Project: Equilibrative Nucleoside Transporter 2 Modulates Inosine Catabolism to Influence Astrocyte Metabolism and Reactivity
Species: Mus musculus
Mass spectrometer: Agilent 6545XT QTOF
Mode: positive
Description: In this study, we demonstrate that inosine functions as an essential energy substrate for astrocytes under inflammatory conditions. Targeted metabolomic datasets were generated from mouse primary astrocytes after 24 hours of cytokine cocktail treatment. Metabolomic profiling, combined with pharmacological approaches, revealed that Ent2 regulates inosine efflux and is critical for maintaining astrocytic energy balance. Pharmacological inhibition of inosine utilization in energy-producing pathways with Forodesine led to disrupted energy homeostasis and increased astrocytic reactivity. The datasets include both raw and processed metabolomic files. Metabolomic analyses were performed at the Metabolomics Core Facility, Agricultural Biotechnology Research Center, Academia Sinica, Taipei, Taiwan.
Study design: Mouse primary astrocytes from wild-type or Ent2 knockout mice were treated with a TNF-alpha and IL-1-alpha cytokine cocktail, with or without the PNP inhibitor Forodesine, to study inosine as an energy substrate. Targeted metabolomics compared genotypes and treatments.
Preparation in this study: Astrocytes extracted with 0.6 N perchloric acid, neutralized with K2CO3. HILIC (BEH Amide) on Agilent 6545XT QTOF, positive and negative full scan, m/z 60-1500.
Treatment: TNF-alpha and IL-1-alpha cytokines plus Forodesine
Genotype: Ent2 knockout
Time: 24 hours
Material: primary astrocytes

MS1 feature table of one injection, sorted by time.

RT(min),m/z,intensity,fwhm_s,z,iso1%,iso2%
5.64,107.086,3.6e2,9,-,-,-
5.65,346.127,6.9e2,3,-,-,-
5.65,294.853,4.7e2,5,-,-,-
5.65,278.880,4.6e2,5,-,-,-
5.65,125.071,3.7e2,3,-,-,-
5.65,123.117,3.6e2,11,-,-,-
5.65,55.054,3.4e2,5,-,-,-
5.65,414.812,2.8e2,3,-,-,-
5.66,212.851,4.0e2,4,-,-,-
5.66,109.076,3.5e2,6,-,-,-
5.66,250.987,3.3e2,4,-,-,-
5.66,427.377,3.1e2,8,-,-,-
5.66,195.138,2.8e2,2,-,-,-
5.66,135.044,2.6e2,2,-,-,-
5.66,196.877,5.6e2,5,-,-,-
5.66,128.071,4.5e2,7,-,-,-
5.66,127.075,3.7e2,11,-,-,-
5.67,291.130,1.0e3,3,-,-,-
5.67,201.102,6.6e2,11,-,-,-
5.67,399.347,5.1e2,12,-,-,-
5.67,123.055,4.3e2,11,-,-,-
5.67,142.948,4.2e2,5,-,-,-
5.67,180.904,3.6e2,4,-,-,-
5.68,77.038,6.2e2,2,-,-,-
5.68,121.101,5.4e2,14,-,-,-
5.68,78.985,4.7e2,12,-,-,-
5.68,101.060,4.7e2,14,-,-,-
5.68,119.087,2.6e2,4,-,-,-
5.69,750.148,7.4e2,2,-,-,-
5.69,748.296,5.1e2,2,-,-,-
5.69,364.587,4.4e2,2,-,-,-
5.70,766.122,7.1e2,2,-,-,-
5.71,405.008,8.6e2,3,-,-,-
5.72,223.032,7.9e2,6,-,-,-
5.72,366.053,6.5e2,8,-,-,-
5.72,102.091,5.2e2,9,-,-,-
5.73,342.018,6.4e2,7,-,-,-
5.74,405.095,1.4e3,4,-,-,-
5.74,341.988,8.6e2,8,-,-,-
5.74,224.028,8.5e2,7,-,-,-
5.74,56.049,7.3e2,8,-,-,-
5.74,162.955,5.7e2,7,-,-,-
5.74,326.013,5.6e2,9,-,-,-
5.74,525.052,4.4e2,3,-,-,-
5.75,451.142,1.2e3,5,-,-,-
5.75,244.039,7.8e2,7,-,-,-
5.75,550.205,6.8e2,3,-,-,-
5.75,158.950,5.2e2,7,-,-,-
5.76,469.152,6.5e2,4,-,-,-
5.76,357.961,5.8e2,7,-,-,-
5.76,304.097,9.8e2,8,-,-,-
5.77,59.061,4.1e2,23,-,-,-
5.80,771.882,9.4e2,3,-,-,-
5.80,771.632,9.3e2,3,2,65,-
5.80,1028.171,6.2e2,2,3,150,-
5.80,771.380,6.1e2,2,-,-,-
5.80,290.146,5.4e2,5,-,-,-
5.80,382.073,3.4e2,4,-,-,-
5.81,408.072,3.2e2,2,-,-,-
5.81,85.084,4.1e2,6,-,-,-
5.81,107.086,3.5e2,3,-,-,-
5.82,165.054,3.1e2,5,-,-,-
5.82,746.096,2.8e2,2,-,-,-
5.82,142.948,2.7e2,3,-,-,-
5.83,174.896,5.2e2,5,-,-,-
5.83,112.112,4.2e2,4,-,-,-
5.83,100.076,4.1e2,20,-,-,-
5.84,72.081,1.4e3,8,-,-,-
5.84,215.223,1.2e3,9,-,-,-
5.84,129.139,1.0e3,7,-,-,-
5.84,116.071,7.7e2,4,-,-,-
5.84,115.123,6.5e2,7,-,-,-
5.84,196.877,6.5e2,5,-,-,-
5.84,146.165,6.2e2,4,-,-,-
5.84,180.904,5.0e2,5,-,-,-
5.84,212.851,4.2e2,5,-,-,-
5.84,138.066,3.9e2,4,-,-,-
5.85,743.419,1.1e3,6,3,78,-
5.85,110.097,4.2e2,5,-,-,-
5.85,103.086,3.7e2,4,-,-,-
5.85,85.065,3.0e2,3,-,-,-
5.86,726.151,4.4e2,2,-,-,-
5.86,155.070,3.5e2,20,-,-,-
5.86,375.097,3.1e2,4,-,-,-
5.87,743.085,8.5e2,5,-,-,-
5.88,583.913,6.5e2,9,-,-,-
5.89,82.998,3.4e2,6,-,-,-
5.89,691.067,3.1e2,2,-,-,-
5.90,1014.996,1.2e3,3,-,-,-
5.90,1036.975,5.2e2,4,-,-,-
5.91,115.076,7.1e2,35,-,-,-
5.91,1052.951,3.9e2,4,-,-,-
5.91,112.051,3.9e2,4,-,-,-
5.91,111.044,3.7e2,9,-,-,-
5.91,712.189,6.1e2,2,-,-,-
5.92,551.964,7.0e2,8,-,-,-
5.92,487.293,3.7e2,8,-,-,-
5.92,425.361,2.6e2,3,-,-,-
5.92,195.138,2.6e2,6,-,-,-
5.93,567.939,1.3e3,9,-,-,-
5.93,360.032,1.1e3,3,-,-,-
5.93,530.985,6.1e2,7,-,-,-
5.93,130.050,4.9e2,5,-,-,-
5.93,154.086,3.6e2,4,-,-,-
5.93,141.091,3.5e2,8,-,-,-
5.93,107.086,3.3e2,6,-,-,-
5.94,344.057,7.1e2,2,-,-,-
5.94,85.065,3.0e2,3,-,-,-
5.95,128.070,4.1e2,14,-,-,-
5.95,227.116,3.3e2,4,-,-,-
5.96,109.051,4.9e2,10,-,-,-
5.96,122.097,3.3e2,6,-,-,-
5.96,125.060,3.9e2,5,-,-,-
5.97,183.102,3.6e2,12,-,-,-
5.98,123.055,3.2e2,3,-,-,-
5.98,112.077,2.8e2,10,-,-,-
6.01,123.117,3.8e2,30,-,-,-
6.01,132.077,7.2e2,73,-,-,-
6.01,135.044,2.4e2,3,-,-,-
6.03,103.086,3.9e2,13,-,-,-
6.03,429.241,2.9e2,10,-,-,-
6.04,196.877,5.6e2,10,-,-,-
6.04,152.070,3.4e2,12,-,-,-
6.04,437.097,3.0e2,9,-,-,-
6.04,437.302,2.6e2,6,-,-,-
6.05,152.057,7.1e2,4,-,-,-
6.05,138.066,5.4e2,16,-,-,-
6.05,133.098,5.0e2,10,-,-,-
6.05,481.985,4.8e2,3,-,-,-
6.06,93.070,7.4e2,130,-,-,-
6.06,112.088,7.4e2,8,-,-,-
6.06,119.087,3.9e2,7,-,-,-
6.06,503.968,3.6e2,2,-,-,-
6.06,200.094,9.3e2,15,-,-,-
6.06,438.117,7.4e2,3,-,-,-
6.06,466.013,4.9e2,4,-,-,-
6.06,71.049,3.8e2,4,-,-,-
6.06,88.076,3.7e2,6,-,-,-
6.06,127.098,3.2e2,7,-,-,-
6.07,110.071,9.5e2,13,-,-,-
6.07,114.103,9.0e2,7,-,-,-
6.07,115.087,5.1e2,8,-,-,-
6.08,734.864,1.5e3,3,2,58,-
6.08,735.114,1.3e3,3,-,-,-
6.08,979.148,7.0e2,3,3,180,-
6.08,59.061,3.6e2,14,-,-,-
6.09,734.613,8.3e2,3,1,44,-
6.09,98.060,6.0e2,10,-,-,-
6.09,131.129,4.8e2,6,-,-,-
6.09,198.197,4.1e2,7,-,-,-
6.09,156.148,3.7e2,6,-,-,-
6.09,109.076,3.7e2,17,-,-,-
6.09,176.875,3.5e2,9,-,-,-
6.09,122.096,3.3e2,10,-,-,-
6.10,180.904,5.3e2,12,-,-,-
6.10,144.927,3.5e2,9,-,-,-
6.11,482.270,1.2e3,8,-,-,-
6.11,160.901,7.2e2,11,-,-,-
6.11,203.223,5.4e2,3,-,-,-
6.11,218.859,3.8e2,9,-,-,-
6.11,261.174,3.4e2,8,-,-,-
6.11,251.982,3.3e2,13,-,-,-
6.14,125.071,3.2e2,14,-,-,-
6.15,544.912,1.1e3,3,-,-,-
6.15,560.886,4.5e2,2,-,-,-
6.15,183.102,3.3e2,13,-,-,-
6.15,111.044,3.2e2,18,-,-,-
6.16,502.001,3.6e2,2,-,-,-
6.16,124.086,3.4e2,17,-,-,-
6.16,556.136,1.3e3,2,-,-,-
6.16,144.113,4.7e2,9,-,-,-
6.16,180.998,3.7e2,3,-,-,-
6.16,186.078,3.3e2,6,-,-,-
6.16,427.377,2.8e2,5,-,-,-
6.17,258.110,1.4e3,8,-,-,-
6.17,98.984,8.8e2,8,-,-,-
6.17,97.028,4.2e2,4,-,-,-
6.17,263.135,3.7e2,4,-,-,-
6.17,205.035,3.5e2,2,-,-,-
6.17,154.086,3.3e2,3,-,-,-
6.17,141.091,3.1e2,5,-,-,-
6.18,130.050,8.7e2,6,-,-,-
6.18,1097.124,4.2e2,3,-,-,-
6.18,408.178,3.1e2,5,-,-,-
6.19,935.971,4.6e2,3,2,111,-
6.19,810.134,4.6e2,2,-,-,-
6.19,123.055,3.5e2,17,-,-,-
6.20,744.081,1.4e3,3,-,-,-
6.20,337.141,3.6e2,9,-,-,-
6.21,307.083,9.1e2,6,-,-,-
6.21,689.069,3.9e2,5,-,-,-
6.21,434.215,3.0e2,3,-,-,-
6.21,484.116,7.3e2,5,-,-,-
6.21,669.077,5.5e2,3,-,-,-
6.21,308.090,4.9e2,6,-,-,-
6.22,84.045,1.0e3,9,-,-,-
6.22,657.121,6.8e2,7,-,-,-
6.22,155.070,4.2e2,17,-,-,-
6.22,711.051,3.0e2,5,-,-,-
6.22,190.138,2.8e2,4,-,-,-
6.23,673.095,9.7e2,6,-,-,-
6.23,137.097,5.1e2,34,-,-,-
6.23,206.056,3.7e2,6,-,-,-
6.23,446.134,3.5e2,5,-,-,-
6.24,375.098,8.6e2,9,-,-,-
6.24,359.124,4.3e2,9,-,-,-
6.24,191.140,3.8e2,4,-,-,-
6.25,180.998,4.0e2,15,-,-,-
6.25,695.077,3.7e2,5,-,-,-
6.25,125.060,3.2e2,9,-,-,-
6.26,107.086,4.3e2,38,-,-,-
6.26,62.929,3.2e2,12,-,-,-
6.26,103.955,1.4e3,33,-,-,-
6.26,109.065,4.9e2,9,-,-,-
6.26,205.035,3.9e2,9,-,-,-
6.26,156.148,3.5e2,18,-,-,-
6.27,143.154,3.5e2,13,-,-,-
6.27,141.091,3.3e2,6,-,-,-
6.28,105.954,6.5e2,18,-,-,-
6.28,90.935,5.3e2,16,-,-,-
6.29,180.904,4.6e2,68,-,-,-
6.30,463.318,3.0e2,10,-,-,-
6.30,429.240,2.9e2,9,-,-,-
6.31,196.878,5.1e2,39,-,-,-
6.31,437.302,2.7e2,5,-,-,-
6.31,139.075,5.3e2,108,-,-,-
6.31,176.875,4.4e2,58,-,-,-
6.31,427.376,3.0e2,5,-,-,-
6.32,111.081,7.2e2,162,-,-,-
6.32,629.243,5.5e2,4,-,-,-
6.33,941.787,6.4e2,3,3,93,-
6.33,706.844,4.0e2,2,-,-,-
6.33,124.086,2.9e2,8,-,-,-
6.34,706.592,3.9e2,2,-,-,-
6.35,505.971,8.6e2,4,-,-,-
6.35,521.946,6.6e2,3,-,-,-
6.35,543.927,4.6e2,3,-,-,-
6.35,527.954,3.9e2,2,-,-,-
6.35,155.108,2.9e2,3,-,-,-
6.36,96.081,6.1e2,89,-,-,-
6.36,183.101,3.0e2,6,-,-,-
6.36,95.025,5.4e2,7,-,-,-
6.36,73.085,4.6e2,16,-,-,-
6.37,121.065,2.7e2,5,-,-,-
6.38,195.138,3.2e2,3,-,-,-
6.39,124.076,3.7e2,6,-,-,-
6.40,153.138,4.7e2,25,-,-,-
6.41,67.055,3.6e2,3,-,-,-
6.41,147.113,1.4e3,8,-,-,-
6.41,413.213,4.8e2,6,-,-,-
6.41,99.099,3.1e2,14,-,-,-
6.42,85.065,5.4e2,14,-,-,-
6.42,320.218,4.8e2,12,-,-,-
6.43,152.070,3.6e2,10,-,-,-
6.44,128.071,5.3e2,38,-,-,-
6.45,246.155,1.4e3,6,-,-,-
6.45,125.071,4.8e2,19,-,-,-
6.45,144.139,4.3e2,9,-,-,-
6.46,131.089,3.4e2,6,-,-,-
6.46,111.044,3.4e2,23,-,-,-
6.46,123.055,3.1e2,4,-,-,-
6.46,128.954,2.8e2,3,-,-,-
6.46,141.091,2.8e2,6,-,-,-
6.47,545.978,1.4e3,5,-,-,-
6.47,583.933,5.8e2,5,-,-,-
6.47,463.318,3.3e2,3,-,-,-
6.47,122.096,3.0e2,13,-,-,-
6.47,195.138,2.9e2,9,-,-,-
6.48,561.952,9.4e2,5,-,-,-
6.48,59.061,5.7e2,147,-,-,-
6.48,567.959,4.2e2,5,-,-,-
6.50,182.079,7.1e2,16,-,-,-
6.50,109.065,4.5e2,8,-,-,-
6.50,137.097,4.4e2,24,-,-,-
6.50,125.000,3.0e2,3,-,-,-
6.50,95.060,2.7e2,5,-,-,-
6.51,200.095,9.0e2,32,-,-,-
6.52,113.046,5.4e2,17,-,-,-
6.53,155.107,2.8e2,7,-,-,-
6.54,140.056,5.5e2,10,-,-,-
6.54,153.091,4.3e2,72,-,-,-
6.54,425.362,2.2e2,3,-,-,-
6.55,437.097,3.9e2,24,-,-,-
6.56,109.064,5.0e2,12,-,-,-
6.56,157.169,2.8e2,7,-,-,-
6.57,165.054,3.4e2,20,-,-,-
6.57,156.147,3.1e2,7,-,-,-
6.58,171.149,1.5e3,7,-,-,-
6.58,100.076,7.8e2,8,-,-,-
6.58,180.998,3.6e2,5,-,-,-
6.58,154.086,3.0e2,6,-,-,-
6.59,218.860,3.2e2,10,-,-,-
6.60,81.913,6.2e2,50,-,-,-
6.60,183.102,3.1e2,3,-,-,-
6.60,225.132,6.8e2,85,-,-,-
6.60,240.171,5.7e2,5,-,-,-
6.62,122.096,3.7e2,8,-,-,-
6.62,152.070,3.4e2,11,-,-,-
6.62,125.071,3.2e2,5,-,-,-
6.63,98.975,6.0e2,117,-,-,-
6.63,164.929,2.8e2,2,-,-,-
6.65,147.113,1.1e3,6,-,-,-
6.65,112.077,3.8e2,11,-,-,-
6.66,129.102,7.6e2,8,-,-,-
6.67,90.935,3.4e2,5,-,-,-
6.68,143.154,3.3e2,4,-,-,-
6.68,123.116,2.8e2,3,-,-,-
6.68,165.054,2.6e2,3,-,-,-
6.70,79.054,5.0e2,159,-,-,-
6.70,95.060,3.0e2,5,-,-,-
6.70,434.262,8.4e2,9,2,51,-
6.71,154.086,3.0e2,3,-,-,-
6.71,218.859,2.7e2,4,-,-,-
6.72,251.982,4.1e2,33,-,-,-
6.72,258.182,3.1e2,2,-,-,-
6.74,107.086,3.0e2,3,-,-,-
6.74,157.169,2.5e2,4,-,-,-
6.75,205.119,3.2e2,3,-,-,-
6.75,141.091,3.2e2,2,-,-,-
6.75,165.054,3.2e2,7,-,-,-
6.75,123.117,3.0e2,6,-,-,-
6.76,138.066,6.4e2,22,-,-,-
6.78,101.108,2.9e2,2,-,-,-
6.80,129.102,2.9e2,7,-,-,-
6.80,55.054,6.6e2,12,-,-,-
6.82,77.038,5.6e2,258,-,-,-
6.82,124.086,3.1e2,6,-,-,-
6.85,230.132,5.6e2,24,-,-,-
6.85,159.168,9.1e2,64,-,-,-
6.86,119.087,3.4e2,5,-,-,-
6.87,325.160,4.6e2,6,-,-,-
6.88,183.102,2.6e2,2,-,-,-
6.89,117.103,1.3e3,6,-,-,-
6.89,310.187,3.4e2,5,-,-,-
6.90,109.064,4.4e2,3,-,-,-
6.90,113.115,3.7e2,10,-,-,-
6.90,100.076,1.3e3,8,-,-,-
6.90,142.032,9.2e2,22,-,-,-
6.90,153.138,3.6e2,15,-,-,-
6.90,195.138,2.7e2,3,-,-,-
6.91,203.223,9.8e2,63,-,-,-
6.91,107.086,3.6e2,8,-,-,-
6.92,110.096,8.0e2,86,-,-,-
6.93,262.129,3.9e2,3,-,-,-
6.95,143.089,5.2e2,6,-,-,-
6.95,199.132,3.2e2,5,-,-,-
6.95,109.076,5.1e2,84,-,-,-
6.95,122.096,3.8e2,18,-,-,-
6.96,263.171,7.5e2,21,-,-,-
6.96,187.144,7.4e2,9,-,-,-
6.97,82.065,8.1e2,87,-,-,-
6.97,130.159,4.8e2,104,-,-,-
6.97,266.865,2.3e2,5,-,-,-
6.98,128.070,4.2e2,23,-,-,-
6.98,155.069,3.6e2,30,-,-,-
6.99,244.147,9.1e2,25,-,-,-
6.99,99.099,4.4e2,38,-,-,-
6.99,359.124,3.2e2,7,-,-,-
7.00,111.044,3.5e2,7,-,-,-
7.00,124.086,2.8e2,5,-,-,-
7.00,198.197,6.6e2,64,-,-,-
7.01,147.169,5.2e2,60,-,-,-
7.01,227.186,5.0e2,27,-,-,-
7.01,291.185,4.6e2,21,-,-,-
7.01,108.080,2.8e2,4,-,-,-
7.03,725.005,4.0e2,4,3,102,-
7.04,160.901,1.3e3,80,-,-,-
7.04,216.226,9.6e2,95,-,-,-
7.04,119.088,2.8e2,2,-,-,-
7.06,130.142,6.3e2,63,-,-,-
7.06,195.122,2.8e2,5,-,-,-
7.07,112.076,3.2e2,4,-,-,-
7.08,141.091,3.3e2,5,-,-,-
7.10,139.051,6.7e2,26,-,-,-
7.10,143.154,4.3e2,34,-,-,-
7.10,113.115,3.7e2,10,-,-,-
7.10,182.080,2.7e2,3,-,-,-
7.10,119.087,3.5e2,8,-,-,-
7.12,152.070,3.7e2,24,-,-,-
7.12,129.102,3.6e2,36,-,-,-
7.12,375.098,3.1e2,9,-,-,-
7.14,158.118,5.1e2,9,-,-,-
7.14,107.086,3.6e2,12,-,-,-
7.14,359.124,3.4e2,3,-,-,-
7.14,195.138,3.3e2,13,-,-,-
7.14,172.181,3.2e2,5,-,-,-
7.18,251.982,3.9e2,22,-,-,-
7.19,182.081,4.1e2,9,-,-,-
7.20,239.114,5.4e2,14,-,-,-
7.21,103.086,5.4e2,82,-,-,-
7.21,250.987,4.6e2,63,-,-,-
7.21,137.097,4.1e2,53,-,-,-
7.22,274.212,4.1e2,10,-,-,-
7.22,726.794,3.9e2,3,-,-,-
7.22,218.185,3.3e2,9,-,-,-
7.22,847.091,3.1e2,3,-,-,-
7.22,83.050,2.9e2,4,-,-,-
7.23,726.365,1.0e3,3,-,-,-
7.23,726.652,6.3e2,5,-,-,-
7.23,726.222,6.0e2,4,-,-,-
